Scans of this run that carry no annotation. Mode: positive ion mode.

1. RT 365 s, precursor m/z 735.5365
|mass/charge|Height|
|---:|---:|
|99.077|32|
|101.091|18|
|108.082|37|
|115.073|29|
|117.087|81|
|137.104|62|
|157.120|36|
|166.126|38|
|175.131|100|
|195.146|38|
|204.153|55|
|231.161|14|
|233.175|72|
|262.196|37|
|283.264|19|
|291.216|35|
|320.234|15|
|349.259|24|
|367.274|23|
|425.310|18|
|496.839|13|
|733.539|26|

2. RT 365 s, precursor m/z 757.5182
|mass/charge|Height|
|---:|---:|
|117.091|2|
|157.102|3|
|175.133|3|
|186.122|2|
|244.164|3|
|273.186|3|
|338.112|1|
|389.250|2|
|397.392|2|
|445.222|2|
|505.332|2|
|563.387|2|
|679.470|2|
|680.471|2|
|737.528|2|
|753.565|2|
|753.612|2|
|754.590|2|
|755.033|4|
|755.516|2|
|755.600|22|
|757.519|100|

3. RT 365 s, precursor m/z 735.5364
|mass/charge|Height|
|---:|---:|
|87.040|21|
|99.077|29|
|101.093|27|
|108.083|89|
|115.072|36|
|117.088|57|
|137.104|67|
|157.120|36|
|166.126|41|
|175.132|91|
|195.151|24|
|204.154|44|
|224.169|17|
|233.176|100|
|262.196|44|
|269.246|15|
|283.264|19|
|291.219|33|
|292.218|14|
|309.222|18|
|367.268|17|
|541.397|20|

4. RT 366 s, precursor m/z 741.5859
|mass/charge|Height|
|---:|---:|
|115.072|7|
|117.086|9|
|157.098|11|
|175.132|11|
|186.123|11|
|215.145|10|
|233.175|7|
|243.155|12|
|291.215|10|
|302.205|8|
|389.249|15|
|447.295|12|
|467.310|8|
|505.332|18|
|563.375|10|
|679.458|10|
|737.506|9|
|738.517|9|
|738.563|12|
|739.519|15|
|739.569|20|
|741.587|100|

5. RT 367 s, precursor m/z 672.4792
|mass/charge|Height|
|---:|---:|
|81.027|27|
|99.076|24|
|108.082|77|
|115.073|38|
|117.090|45|
|137.104|67|
|166.127|100|
|175.131|84|
|185.113|25|
|186.121|31|
|195.150|24|
|196.137|22|
|215.146|68|
|224.168|22|
|233.172|61|
|253.846|39|
|291.214|36|
|447.297|42|
|505.333|37|
|621.419|37|
|668.818|29|
|669.517|44|

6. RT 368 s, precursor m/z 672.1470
|mass/charge|Height|
|---:|---:|
|81.026|33|
|87.039|29|
|99.076|27|
|108.083|100|
|115.071|36|
|117.087|71|
|137.105|65|
|157.121|39|
|166.126|65|
|175.131|99|
|185.116|30|
|186.123|36|
|195.147|23|
|214.139|31|
|215.151|45|
|224.172|25|
|233.176|58|
|234.180|23|
|447.292|29|
|668.462|56|
|668.783|24|
|669.518|23|

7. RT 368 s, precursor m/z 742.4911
|mass/charge|Height|
|---:|---:|
|87.040|10|
|157.117|5|
|175.134|12|
|186.119|13|
|214.137|7|
|233.172|12|
|244.167|8|
|291.219|10|
|293.201|5|
|302.212|9|
|331.199|5|
|389.256|12|
|407.318|5|
|447.292|14|
|505.334|10|
|563.401|5|
|737.507|7|
|738.548|6|
|739.573|17|
|740.500|6|
|740.543|12|
|742.495|100|

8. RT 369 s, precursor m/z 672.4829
|mass/charge|Height|
|---:|---:|
|81.025|25|
|99.077|26|
|101.091|21|
|108.082|58|
|115.071|20|
|117.088|100|
|137.105|48|
|157.121|14|
|166.127|33|
|175.132|73|
|186.122|17|
|195.148|25|
|204.155|19|
|206.138|17|
|215.147|29|
|233.174|53|
|253.847|14|
|273.196|17|
|389.253|26|
|447.293|15|
|669.562|22|
|670.521|25|

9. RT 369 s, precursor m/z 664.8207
|mass/charge|Height|
|---:|---:|
|87.038|23|
|101.092|22|
|108.084|90|
|115.075|36|
|117.087|100|
|137.107|30|
|166.126|35|
|175.132|76|
|176.136|24|
|233.173|56|
|234.180|20|
|273.191|15|
|291.216|38|
|325.195|19|
|365.136|16|
|367.272|21|
|407.304|13|
|423.359|25|
|425.306|14|
|483.358|20|
|541.388|16|
|661.450|15|

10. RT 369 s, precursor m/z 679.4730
|mass/charge|Height|
|---:|---:|
|99.079|17|
|115.071|14|
|117.089|20|
|175.130|19|
|215.144|14|
|244.165|24|
|305.873|21|
|337.107|42|
|338.111|22|
|351.226|10|
|365.138|100|
|366.134|28|
|380.245|12|
|408.262|10|
|438.297|13|
|505.348|11|
|621.420|11|
|632.425|10|
|676.791|17|
|677.122|28|
|677.467|38|
|677.786|10|

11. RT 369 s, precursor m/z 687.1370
|mass/charge|Height|
|---:|---:|
|87.040|14|
|101.092|5|
|117.088|12|
|137.105|7|
|157.122|4|
|175.130|9|
|186.121|10|
|233.182|5|
|269.243|7|
|291.153|5|
|291.188|5|
|409.274|5|
|465.354|5|
|581.342|5|
|630.076|5|
|656.325|5|
|683.549|9|
|684.499|8|
|684.653|5|
|685.436|13|
|685.512|22|
|687.134|100|

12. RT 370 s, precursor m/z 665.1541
|mass/charge|Height|
|---:|---:|
|87.039|23|
|99.078|22|
|108.083|55|
|115.073|27|
|117.088|100|
|118.092|9|
|137.104|38|
|157.122|18|
|166.126|33|
|175.133|66|
|195.148|14|
|204.156|10|
|233.176|49|
|234.177|8|
|291.214|20|
|423.362|17|
|425.312|8|
|447.293|12|
|541.397|8|
|551.339|8|
|661.446|8|
|663.452|16|

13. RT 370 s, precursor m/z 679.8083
|mass/charge|Height|
|---:|---:|
|99.078|8|
|175.131|17|
|186.122|16|
|233.175|19|
|243.157|7|
|244.169|14|
|267.173|11|
|331.228|9|
|337.105|38|
|365.137|100|
|366.140|29|
|380.249|9|
|408.753|7|
|409.766|8|
|438.288|10|
|505.342|9|
|554.382|8|
|676.782|13|
|677.116|7|
|677.454|35|
|677.497|40|
|677.790|11|

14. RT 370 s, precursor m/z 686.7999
|mass/charge|Height|
|---:|---:|
|117.089|8|
|137.105|9|
|175.130|13|
|175.159|4|
|233.175|5|
|283.265|6|
|285.851|4|
|305.867|4|
|307.266|4|
|380.244|5|
|403.242|11|
|414.240|5|
|564.380|6|
|621.429|5|
|640.428|4|
|644.101|4|
|683.508|6|
|683.543|15|
|684.486|8|
|684.573|4|
|684.969|7|
|686.801|100|

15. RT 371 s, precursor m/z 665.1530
|mass/charge|Height|
|---:|---:|
|87.040|20|
|99.077|18|
|101.092|12|
|108.082|55|
|115.072|20|
|117.088|100|
|137.105|39|
|157.121|18|
|166.126|27|
|175.132|62|
|176.136|7|
|195.149|13|
|195.802|9|
|204.153|15|
|233.174|38|
|291.221|19|
|349.267|8|
|367.267|8|
|423.357|7|
|661.454|7|
|662.445|9|
|663.464|9|

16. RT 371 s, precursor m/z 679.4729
|mass/charge|Height|
|---:|---:|
|99.074|11|
|117.087|10|
|157.117|9|
|228.817|9|
|247.830|9|
|267.178|19|
|337.105|36|
|338.110|11|
|365.135|100|
|366.143|21|
|380.243|13|
|429.788|8|
|438.283|17|
|438.794|8|
|467.816|11|
|496.330|13|
|505.335|11|
|621.419|11|
|676.793|17|
|677.116|17|
|677.462|18|
|677.489|26|

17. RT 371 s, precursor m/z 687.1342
|mass/charge|Height|
|---:|---:|
|87.040|6|
|117.088|19|
|175.132|13|
|186.124|10|
|204.157|8|
|215.143|5|
|233.174|9|
|300.292|4|
|331.748|4|
|371.239|4|
|389.265|6|
|467.308|4|
|467.808|5|
|601.288|4|
|679.450|5|
|680.156|4|
|683.493|4|
|683.544|4|
|684.455|3|
|684.558|7|
|685.509|12|
|687.135|100|

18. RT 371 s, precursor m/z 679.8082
|mass/charge|Height|
|---:|---:|
|99.077|19|
|117.087|26|
|175.132|21|
|186.122|27|
|215.144|16|
|228.818|19|
|247.831|25|
|267.174|16|
|273.188|23|
|286.860|16|
|302.205|15|
|337.105|56|
|365.137|100|
|366.143|32|
|380.243|19|
|409.267|17|
|438.289|27|
|447.291|17|
|505.332|19|
|676.790|17|
|677.118|39|
|677.457|34|

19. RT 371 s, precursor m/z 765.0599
|mass/charge|Height|
|---:|---:|
|87.041|16|
|99.075|27|
|101.092|26|
|108.082|43|
|115.070|27|
|117.088|68|
|137.104|40|
|157.119|25|
|159.137|15|
|166.125|21|
|175.131|100|
|195.150|24|
|204.153|45|
|215.165|16|
|231.158|18|
|233.173|88|
|262.199|24|
|291.219|20|
|291.716|16|
|425.314|15|
|761.554|17|
|762.591|17|

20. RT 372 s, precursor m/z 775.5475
|mass/charge|Height|
|---:|---:|
|101.092|29|
|117.088|44|
|157.104|34|
|175.130|68|
|186.123|100|
|215.144|70|
|233.178|24|
|244.159|47|
|273.186|75|
|283.262|23|
|302.208|48|
|389.254|34|
|390.253|27|
|447.301|38|
|448.299|23|
|505.327|34|
|563.367|32|
|621.426|25|
|679.445|25|
|737.503|25|
|772.585|24|
|773.517|37|

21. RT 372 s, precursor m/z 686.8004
|mass/charge|Height|
|---:|---:|
|87.041|4|
|99.082|4|
|101.093|5|
|108.083|6|
|115.071|5|
|117.091|8|
|175.133|21|
|185.114|5|
|214.134|4|
|273.186|5|
|302.215|6|
|349.251|5|
|389.254|4|
|411.361|7|
|503.326|6|
|525.862|4|
|683.489|6|
|683.543|6|
|683.567|5|
|684.470|5|
|685.148|5|
|686.803|100|

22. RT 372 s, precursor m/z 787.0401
|mass/charge|Height|
|---:|---:|
|99.074|4|
|272.178|4|
|281.249|7|
|302.211|4|
|365.142|7|
|366.144|5|
|447.299|6|
|505.343|4|
|543.339|4|
|775.551|4|
|782.626|4|
|783.542|11|
|783.592|14|
|783.874|7|
|784.064|11|
|784.202|15|
|784.553|13|
|784.862|5|
|785.044|6|
|785.445|6|
|785.529|30|
|787.042|100|

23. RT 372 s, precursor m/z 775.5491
|mass/charge|Height|
|---:|---:|
|99.077|56|
|101.094|49|
|117.089|56|
|157.118|64|
|175.130|60|
|186.123|97|
|214.138|32|
|215.143|100|
|233.178|32|
|235.159|33|
|244.167|67|
|273.185|71|
|302.210|55|
|331.222|33|
|389.259|60|
|447.293|56|
|505.334|47|
|563.369|37|
|621.417|61|
|679.463|43|
|737.504|34|
|772.020|43|

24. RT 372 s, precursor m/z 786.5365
|mass/charge|Height|
|---:|---:|
|101.091|2|
|175.130|3|
|215.144|2|
|281.258|2|
|365.135|10|
|505.336|4|
|529.354|2|
|563.378|2|
|570.525|3|
|588.547|2|
|679.459|2|
|737.508|2|
|782.620|5|
|783.541|7|
|783.608|6|
|783.653|4|
|783.875|7|
|784.055|3|
|784.212|9|
|784.569|7|
|784.872|3|
|786.537|100|

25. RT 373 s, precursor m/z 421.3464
|mass/charge|Height|
|---:|---:|
|85.097|21|
|123.103|7|
|149.019|45|
|150.022|15|
|152.995|14|
|173.982|7|
|175.149|9|
|180.992|12|
|191.178|37|
|217.157|100|
|217.190|7|
|218.164|21|
|237.056|9|
|239.172|7|
|243.173|10|
|245.232|8|
|311.123|11|
|312.093|7|
|367.191|14|
|405.360|15|
|419.376|9|
|421.351|63|

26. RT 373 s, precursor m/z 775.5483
|mass/charge|Height|
|---:|---:|
|99.076|43|
|101.093|48|
|115.074|35|
|117.087|74|
|157.100|37|
|175.131|53|
|185.114|42|
|186.123|79|
|215.147|56|
|233.176|53|
|244.166|100|
|273.186|82|
|302.211|44|
|389.247|43|
|447.291|62|
|505.338|81|
|563.378|59|
|621.415|43|
|679.456|42|
|737.502|46|
|772.021|30|
|772.515|30|

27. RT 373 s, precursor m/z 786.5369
|mass/charge|Height|
|---:|---:|
|117.089|2|
|175.130|2|
|281.245|2|
|302.208|2|
|365.138|2|
|447.289|2|
|588.527|2|
|679.453|2|
|737.501|2|
|776.062|2|
|782.567|2|
|782.619|4|
|783.540|8|
|783.602|4|
|783.869|7|
|784.063|4|
|784.191|2|
|784.240|2|
|784.536|4|
|784.619|2|
|785.025|2|
|786.538|100|

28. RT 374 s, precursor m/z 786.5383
|mass/charge|Height|
|---:|---:|
|99.078|2|
|117.089|2|
|175.132|4|
|215.143|1|
|233.173|1|
|302.208|1|
|331.211|2|
|365.134|3|
|366.132|1|
|447.292|2|
|621.418|2|
|679.454|1|
|680.466|1|
|766.603|1|
|782.621|2|
|783.063|2|
|783.582|4|
|783.863|5|
|784.062|6|
|784.208|4|
|784.549|7|
|786.539|100|

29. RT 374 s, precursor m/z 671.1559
|mass/charge|Height|
|---:|---:|
|81.027|32|
|87.040|48|
|99.078|38|
|108.083|88|
|117.088|86|
|137.104|100|
|157.123|23|
|166.126|32|
|175.132|68|
|186.123|51|
|195.149|25|
|196.140|25|
|215.148|50|
|224.172|23|
|233.174|72|
|244.165|27|
|291.215|29|
|447.293|34|
|505.339|35|
|563.375|47|
|621.423|25|
|667.786|37|

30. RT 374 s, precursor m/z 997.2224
|mass/charge|Height|
|---:|---:|
|87.040|29|
|99.078|15|
|101.093|25|
|108.084|32|
|115.072|37|
|117.089|71|
|137.104|24|
|157.123|22|
|159.136|17|
|175.131|100|
|195.145|17|
|200.123|14|
|215.165|16|
|224.171|19|
|233.175|85|
|234.178|13|
|262.196|42|
|291.218|27|
|309.230|19|
|309.281|15|
|349.258|24|
|407.300|25|

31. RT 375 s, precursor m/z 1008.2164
|mass/charge|Height|
|---:|---:|
|117.087|69|
|157.119|65|
|175.133|80|
|186.124|44|
|215.143|51|
|233.173|48|
|244.167|100|
|302.208|95|
|331.229|40|
|418.293|46|
|447.293|55|
|505.338|42|
|563.380|60|
|621.413|65|
|622.425|43|
|679.455|69|
|737.502|73|
|795.543|78|
|853.584|63|
|1003.687|78|
|1004.179|93|
|1004.683|50|

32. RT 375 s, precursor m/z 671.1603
|mass/charge|Height|
|---:|---:|
|81.026|31|
|99.076|26|
|108.082|82|
|115.072|37|
|117.088|91|
|137.105|100|
|157.120|33|
|166.127|46|
|175.131|88|
|186.122|47|
|195.149|39|
|195.804|38|
|204.154|21|
|206.141|21|
|215.150|43|
|233.173|56|
|273.193|31|
|389.255|29|
|447.289|34|
|505.339|33|
|563.379|33|
|667.788|27|

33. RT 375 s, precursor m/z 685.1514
|mass/charge|Height|
|---:|---:|
|99.077|35|
|101.088|24|
|108.083|56|
|117.086|100|
|166.127|55|
|175.131|52|
|176.135|31|
|204.155|26|
|217.119|24|
|233.178|27|
|283.264|28|
|291.215|27|
|380.248|29|
|438.782|26|
|447.293|40|
|467.316|37|
|496.348|27|
|497.334|26|
|621.417|24|
|682.594|24|
|683.544|40|
|685.144|35|

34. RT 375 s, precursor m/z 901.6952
|mass/charge|Height|
|---:|---:|
|175.075|1|
|211.163|1|
|220.063|1|
|273.189|1|
|283.264|3|
|284.267|3|
|285.261|1|
|323.160|1|
|387.281|1|
|395.313|1|
|399.362|1|
|822.558|1|
|858.135|1|
|897.616|1|
|897.683|2|
|897.747|5|
|898.690|2|
|898.743|3|
|899.619|1|
|899.684|6|
|899.951|3|
|901.691|100|

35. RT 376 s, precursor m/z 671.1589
|mass/charge|Height|
|---:|---:|
|81.026|49|
|87.040|31|
|108.082|95|
|115.072|34|
|117.088|66|
|137.104|66|
|157.119|37|
|166.126|68|
|175.132|100|
|186.122|40|
|195.149|27|
|195.804|29|
|215.145|38|
|233.174|61|
|244.166|34|
|273.187|22|
|291.219|30|
|302.211|23|
|389.251|34|
|447.292|46|
|505.336|36|
|563.378|20|

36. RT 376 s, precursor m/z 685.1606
|mass/charge|Height|
|---:|---:|
|99.079|27|
|101.089|24|
|108.084|50|
|115.072|22|
|117.089|100|
|137.102|30|
|157.121|36|
|166.131|18|
|175.133|49|
|233.176|59|
|247.827|28|
|283.267|22|
|291.219|32|
|321.249|19|
|409.768|19|
|447.295|39|
|496.327|40|
|525.355|35|
|621.411|24|
|679.467|20|
|681.539|22|
|682.536|25|

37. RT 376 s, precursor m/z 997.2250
|mass/charge|Height|
|---:|---:|
|87.039|11|
|99.078|23|
|101.093|27|
|108.082|17|
|115.072|36|
|117.088|58|
|137.104|26|
|157.123|35|
|159.137|19|
|166.127|27|
|175.131|93|
|195.147|23|
|204.154|12|
|233.173|100|
|253.191|12|
|262.192|17|
|291.216|55|
|320.237|13|
|347.243|13|
|349.260|25|
|483.351|14|
|657.474|12|

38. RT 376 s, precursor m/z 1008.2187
|mass/charge|Height|
|---:|---:|
|99.076|41|
|101.093|40|
|117.087|98|
|157.119|38|
|175.132|65|
|186.125|62|
|233.177|49|
|244.165|54|
|273.186|100|
|302.210|49|
|360.248|40|
|505.340|47|
|563.381|59|
|619.404|45|
|621.413|38|
|679.453|59|
|737.504|63|
|795.557|72|
|853.583|43|
|1003.682|54|
|1004.188|80|
|1004.687|86|

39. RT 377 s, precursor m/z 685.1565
|mass/charge|Height|
|---:|---:|
|99.073|32|
|108.082|82|
|115.073|65|
|117.088|92|
|175.131|91|
|176.134|33|
|193.772|38|
|233.173|100|
|244.163|36|
|286.857|32|
|291.217|32|
|305.871|56|
|380.249|41|
|389.261|28|
|409.268|40|
|447.294|29|
|467.317|33|
|483.355|30|
|563.378|29|
|622.432|27|
|679.457|44|
|681.554|60|

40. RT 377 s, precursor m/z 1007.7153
|mass/charge|Height|
|---:|---:|
|115.073|46|
|117.089|59|
|159.136|50|
|175.132|100|
|186.123|65|
|215.143|57|
|233.175|82|
|244.167|77|
|273.188|80|
|302.208|59|
|331.229|63|
|447.292|43|
|505.337|42|
|563.378|54|
|679.461|57|
|737.497|47|
|795.547|48|
|853.585|46|
|911.627|50|
|1003.682|77|
|1004.184|91|
|1004.689|55|

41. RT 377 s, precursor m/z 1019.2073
|mass/charge|Height|
|---:|---:|
|87.040|1|
|157.124|1|
|186.124|2|
|235.154|2|
|244.166|2|
|619.388|1|
|620.365|1|
|621.420|3|
|679.460|1|
|680.454|1|
|737.497|1|
|795.541|2|
|796.559|2|
|911.628|2|
|1015.758|10|
|1016.228|5|
|1016.721|7|
|1016.770|8|
|1017.226|5|
|1017.608|1|
|1017.700|6|
|1019.208|100|

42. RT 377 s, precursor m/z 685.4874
|mass/charge|Height|
|---:|---:|
|99.077|27|
|101.092|26|
|108.082|42|
|115.072|24|
|117.087|68|
|137.103|35|
|157.119|17|
|166.125|19|
|175.130|100|
|186.126|19|
|215.145|31|
|233.174|58|
|283.264|24|
|325.214|25|
|349.260|27|
|438.287|22|
|496.326|24|
|554.368|20|
|621.420|26|
|679.457|31|
|680.472|18|
|685.478|32|

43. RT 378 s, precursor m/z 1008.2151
|mass/charge|Height|
|---:|---:|
|117.087|64|
|157.119|59|
|175.132|86|
|186.122|62|
|215.145|61|
|233.176|53|
|244.165|53|
|273.186|100|
|302.206|53|
|331.232|47|
|389.268|53|
|447.303|62|
|679.456|64|
|737.502|56|
|795.539|63|
|853.586|62|
|911.621|44|
|912.630|52|
|969.673|47|
|1003.679|58|
|1004.179|72|
|1004.683|75|

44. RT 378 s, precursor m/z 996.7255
|mass/charge|Height|
|---:|---:|
|99.076|18|
|101.091|15|
|115.072|29|
|117.089|100|
|137.105|24|
|157.120|28|
|159.137|24|
|166.128|21|
|175.132|69|
|204.152|35|
|215.168|15|
|224.167|17|
|233.174|55|
|262.196|36|
|291.216|50|
|292.217|11|
|309.228|11|
|320.239|13|
|349.263|14|
|367.272|15|
|407.297|18|
|541.397|12|

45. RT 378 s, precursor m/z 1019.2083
|mass/charge|Height|
|---:|---:|
|117.087|1|
|157.101|1|
|175.130|2|
|177.118|1|
|185.114|1|
|186.121|1|
|206.138|1|
|215.147|1|
|505.347|1|
|563.382|2|
|621.420|2|
|679.466|2|
|737.492|1|
|795.539|1|
|796.557|1|
|853.576|1|
|912.623|1|
|1015.751|5|
|1016.230|9|
|1016.735|9|
|1017.224|6|
|1019.207|100|

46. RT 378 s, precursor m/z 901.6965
|mass/charge|Height|
|---:|---:|
|99.046|1|
|111.075|1|
|175.138|2|
|177.117|1|
|209.138|2|
|231.161|1|
|235.175|1|
|283.263|4|
|284.266|2|
|309.293|1|
|328.205|1|
|407.299|1|
|441.350|1|
|527.227|1|
|619.460|1|
|897.669|4|
|897.750|5|
|898.736|3|
|899.593|2|
|899.649|2|
|899.702|2|
|901.693|100|

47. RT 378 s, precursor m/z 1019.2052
|mass/charge|Height|
|---:|---:|
|117.087|1|
|175.129|1|
|215.144|1|
|244.167|1|
|389.788|1|
|447.301|1|
|505.346|1|
|563.365|1|
|621.414|2|
|679.476|1|
|737.503|1|
|738.500|1|
|796.540|2|
|853.564|2|
|911.611|1|
|911.659|1|
|912.632|1|
|1015.758|4|
|1016.221|11|
|1016.730|11|
|1017.225|7|
|1019.205|100|

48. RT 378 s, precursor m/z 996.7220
|mass/charge|Height|
|---:|---:|
|99.078|29|
|101.092|18|
|108.082|23|
|115.073|40|
|117.088|84|
|137.105|36|
|157.120|32|
|159.136|26|
|166.128|28|
|175.131|100|
|176.138|12|
|195.149|18|
|204.155|26|
|231.158|14|
|233.174|81|
|262.197|30|
|291.216|53|
|309.278|15|
|407.302|18|
|523.392|14|
|657.479|12|
|773.560|15|

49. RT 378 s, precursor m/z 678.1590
|mass/charge|Height|
|---:|---:|
|117.088|20|
|157.119|16|
|175.131|18|
|186.124|24|
|215.145|16|
|233.173|24|
|247.829|45|
|267.178|21|
|337.104|43|
|365.137|100|
|380.248|30|
|389.251|17|
|409.268|31|
|438.291|43|
|438.796|19|
|447.293|22|
|467.310|48|
|467.816|18|
|496.331|37|
|505.334|18|
|525.355|19|
|525.849|23|

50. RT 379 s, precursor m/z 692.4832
|mass/charge|Height|
|---:|---:|
|87.042|25|
|101.093|26|
|108.083|55|
|117.089|100|
|157.104|22|
|175.130|35|
|176.137|33|
|215.138|24|
|233.173|39|
|255.231|66|
|269.247|62|
|283.263|54|
|291.218|33|
|331.213|22|
|349.264|25|
|447.286|23|
|621.427|37|
|679.457|22|
|689.486|31|
|690.115|24|
|690.490|31|
|690.779|53|

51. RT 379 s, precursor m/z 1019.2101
|mass/charge|Height|
|---:|---:|
|99.077|1|
|175.130|1|
|273.183|1|
|302.207|1|
|349.255|1|
|456.824|1|
|505.332|1|
|621.427|2|
|679.456|2|
|737.509|2|
|795.548|1|
|796.525|1|
|853.591|2|
|911.597|1|
|912.633|1|
|969.667|1|
|1015.751|4|
|1016.228|11|
|1016.653|1|
|1016.727|9|
|1017.230|5|
|1019.206|100|

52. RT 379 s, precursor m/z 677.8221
|mass/charge|Height|
|---:|---:|
|81.026|31|
|175.129|39|
|186.121|50|
|215.143|32|
|244.166|42|
|247.831|53|
|267.176|32|
|273.186|39|
|305.873|36|
|331.209|31|
|337.105|53|
|365.136|100|
|380.245|55|
|409.269|48|
|409.768|32|
|438.286|61|
|447.291|61|
|467.310|57|
|496.330|53|
|496.821|28|
|505.333|40|
|525.351|41|

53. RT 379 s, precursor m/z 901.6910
|mass/charge|Height|
|---:|---:|
|117.088|3|
|175.132|1|
|233.178|1|
|263.217|1|
|272.118|1|
|274.917|1|
|283.264|5|
|309.269|2|
|349.760|1|
|555.291|2|
|617.357|1|
|797.520|1|
|815.053|2|
|815.542|2|
|816.060|2|
|890.094|2|
|897.655|3|
|897.749|4|
|898.678|4|
|898.733|4|
|899.678|5|
|901.693|100|

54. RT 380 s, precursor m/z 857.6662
|mass/charge|Height|
|---:|---:|
|141.085|3|
|159.118|3|
|195.142|2|
|217.099|3|
|254.189|3|
|284.261|3|
|314.019|3|
|332.222|3|
|390.275|3|
|515.408|3|
|554.379|6|
|814.085|3|
|848.683|3|
|850.567|3|
|853.586|3|
|853.628|3|
|853.720|6|
|854.475|3|
|854.608|8|
|855.634|6|
|855.689|4|
|857.668|100|

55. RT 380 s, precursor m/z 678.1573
|mass/charge|Height|
|---:|---:|
|99.077|34|
|117.088|43|
|175.131|45|
|186.124|45|
|233.177|40|
|247.831|64|
|248.163|35|
|267.179|66|
|305.871|50|
|337.105|45|
|365.137|100|
|380.244|47|
|389.251|37|
|409.265|58|
|409.769|36|
|438.289|84|
|447.293|35|
|467.308|61|
|467.808|33|
|496.329|61|
|505.337|39|
|525.352|36|

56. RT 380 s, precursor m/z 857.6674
|mass/charge|Height|
|---:|---:|
|99.076|2|
|175.134|2|
|227.160|1|
|231.168|2|
|283.268|2|
|309.267|2|
|312.209|2|
|380.244|1|
|497.322|1|
|545.391|2|
|582.411|1|
|583.387|2|
|619.463|2|
|622.409|2|
|670.453|2|
|727.510|1|
|778.047|2|
|853.664|3|
|854.623|3|
|854.715|3|
|855.623|5|
|857.667|100|

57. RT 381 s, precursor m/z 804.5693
|mass/charge|Height|
|---:|---:|
|99.076|41|
|117.089|64|
|157.101|40|
|157.120|35|
|175.135|46|
|186.124|41|
|215.143|93|
|233.176|39|
|243.158|29|
|244.165|100|
|302.209|39|
|331.232|35|
|389.259|39|
|445.290|31|
|447.297|36|
|503.312|29|
|505.332|48|
|621.423|27|
|679.464|33|
|737.499|24|
|800.616|24|
|801.597|30|

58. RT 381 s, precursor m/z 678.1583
|mass/charge|Height|
|---:|---:|
|117.089|37|
|175.131|34|
|186.122|41|
|215.146|36|
|244.168|24|
|247.831|45|
|267.177|25|
|273.188|31|
|313.198|23|
|337.103|51|
|365.137|100|
|380.246|53|
|389.253|34|
|409.268|49|
|438.287|80|
|438.790|32|
|447.294|28|
|467.314|62|
|467.810|26|
|496.326|54|
|525.349|36|
|554.374|27|

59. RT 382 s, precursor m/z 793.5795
|mass/charge|Height|
|---:|---:|
|99.076|24|
|101.091|32|
|108.081|21|
|115.071|31|
|117.088|75|
|137.105|100|
|145.124|18|
|157.119|24|
|166.127|63|
|175.132|98|
|195.147|24|
|204.153|27|
|233.174|97|
|234.184|19|
|262.196|44|
|283.261|40|
|291.215|68|
|309.228|25|
|320.237|37|
|349.256|24|
|367.272|19|
|407.300|18|

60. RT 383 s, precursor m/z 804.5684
|mass/charge|Height|
|---:|---:|
|99.076|57|
|101.094|35|
|117.089|44|
|157.101|55|
|157.119|32|
|175.132|50|
|186.123|93|
|215.143|96|
|233.175|30|
|244.164|93|
|273.186|100|
|302.207|34|
|331.223|40|
|389.252|41|
|447.299|36|
|505.334|46|
|563.375|54|
|621.421|43|
|679.456|36|
|800.542|47|
|801.041|70|
|801.542|46|

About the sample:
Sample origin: Homo sapiens
Acquired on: maXis
This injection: material: skin; clinical group: healthy
Study: DrugMetabolism
